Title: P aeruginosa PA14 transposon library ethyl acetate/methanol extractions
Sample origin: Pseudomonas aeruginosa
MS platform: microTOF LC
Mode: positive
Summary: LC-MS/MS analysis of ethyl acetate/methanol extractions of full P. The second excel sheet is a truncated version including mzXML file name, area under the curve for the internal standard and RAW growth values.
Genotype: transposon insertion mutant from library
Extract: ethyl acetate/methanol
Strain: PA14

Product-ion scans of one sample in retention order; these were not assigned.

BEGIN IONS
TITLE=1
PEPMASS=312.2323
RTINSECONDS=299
312.2337 100
310.2174 43
159.0695 36
172.0751 31
184.0763 19
186.0879 14
175.0667 11
160.0746 9
185.0868 7
202.0893 7
147.0638 7
183.0686 7
198.0907 7
263.1160 6
199.0957 5
210.0902 5
174.0667 4
223.0197 4
189.0798 4
256.1602 4
116.9847 4
215.1236 4
224.1062 4
187.1228 3
146.0623 3
161.0087 3
259.0964 3
296.3321 3
96.9472 3
135.0765 3
171.0687 3
200.1017 3
203.0963 3
212.1052 3
225.1150 3
227.1146 3
END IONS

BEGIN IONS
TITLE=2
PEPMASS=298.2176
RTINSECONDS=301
298.2172 100
184.0757 26
185.0833 21
159.0681 21
172.0780 11
186.0907 9
173.0849 8
198.0909 4
168.0786 2
158.0620 2
169.0902 2
130.0642 1
160.0715 1
183.0685 1
199.1010 1
285.7365 1
END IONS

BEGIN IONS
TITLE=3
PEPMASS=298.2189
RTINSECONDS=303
298.2185 100
184.0753 38
159.0686 38
172.0756 26
185.0840 24
186.0894 11
168.0834 5
173.0829 4
198.0933 4
160.0746 3
162.0535 2
187.0925 2
END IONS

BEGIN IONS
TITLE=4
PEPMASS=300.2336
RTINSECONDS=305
300.2315 100
298.2162 53
172.0745 33
159.0692 23
184.0757 18
185.0862 10
168.0825 6
173.0810 5
160.0759 4
186.0842 3
232.9416 2
END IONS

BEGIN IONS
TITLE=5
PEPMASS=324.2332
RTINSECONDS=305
324.2332 100
172.0760 36
198.0926 34
159.0684 29
186.0838 22
199.1026 20
173.0871 16
184.0746 15
270.1804 13
160.0752 12
185.0756 12
200.1029 11
210.0918 8
177.0390 7
228.1413 7
256.1805 6
180.0837 5
205.0722 5
186.2125 5
196.0727 5
85.0312 5
221.1105 5
252.1568 5
226.1288 4
249.1391 4
146.0623 4
179.0291 4
253.1087 4
158.9769 4
254.1406 4
234.2080 4
END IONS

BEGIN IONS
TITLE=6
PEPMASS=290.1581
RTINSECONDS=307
288.1992 100
175.0619 26
187.0547 10
188.0723 10
263.1090 7
186.0559 7
176.0734 6
245.1009 5
226.0568 4
287.1145 4
129.0630 4
227.0930 4
END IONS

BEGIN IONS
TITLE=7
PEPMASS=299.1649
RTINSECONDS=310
184.0764 100
185.0862 73
158.0618 68
188.0870 59
160.0715 55
175.0597 46
159.0691 45
228.0928 45
186.0684 43
263.2265 43
99.0861 41
168.0886 37
END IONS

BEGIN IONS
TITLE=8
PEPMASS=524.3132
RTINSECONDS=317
381.2617 100
357.1864 72
211.1317 68
263.0439 23
317.1234 22
263.1179 22
287.1195 21
71.0482 19
203.0222 19
85.0297 18
187.0642 17
245.1055 17
331.1469 17
177.0070 16
415.2379 15
433.2521 15
305.1320 13
227.1015 12
245.0354 12
391.1695 12
409.1748 12
221.1043 12
130.9965 11
189.0064 11
153.1315 10
329.1276 10
173.0128 10
135.1136 10
221.0386 9
281.1158 9
410.1715 9
124.9858 8
98.9722 8
347.1376 8
143.9976 8
169.0455 7
END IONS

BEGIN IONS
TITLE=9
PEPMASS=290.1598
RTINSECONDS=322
288.1984 100
175.0623 22
188.0675 12
91.0585 9
176.0730 8
159.0649 8
162.0532 7
203.0321 7
146.0542 7
147.0650 6
97.1039 6
149.0038 6
217.0437 6
263.1229 6
227.1022 5
189.0759 4
END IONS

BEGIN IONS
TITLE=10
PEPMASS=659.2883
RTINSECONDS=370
267.1238 100
323.1873 53
415.1678 22
527.2898 21
659.2934 19
324.1935 18
471.2336 17
206.1233 16
268.1337 15
259.1580 12
219.1675 11
433.1928 10
149.0665 10
163.1124 10
305.1593 9
258.1779 8
528.3215 8
220.1769 7
301.1197 7
159.0779 7
349.2358 7
379.2527 7
434.1884 7
261.1937 6
107.0504 6
288.1877 6
416.1779 6
472.2325 6
45.0647 5
269.1307 5
579.2780 5
335.2162 5
473.2269 5
513.2666 5
END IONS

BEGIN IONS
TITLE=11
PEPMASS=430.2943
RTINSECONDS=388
430.2947 100
318.1700 34
182.0868 9
319.1739 8
387.2764 7
427.3074 7
166.0786 6
339.2076 6
331.2137 6
206.1324 6
283.1995 6
414.4035 5
388.2679 5
324.3245 5
END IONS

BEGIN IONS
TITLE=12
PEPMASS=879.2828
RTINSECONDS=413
471.1046 100
473.1059 57
172.1150 43
472.1075 29
286.0310 12
173.1202 8
474.1024 8
287.0419 6
286.1786 6
288.0400 5
506.0000 4
END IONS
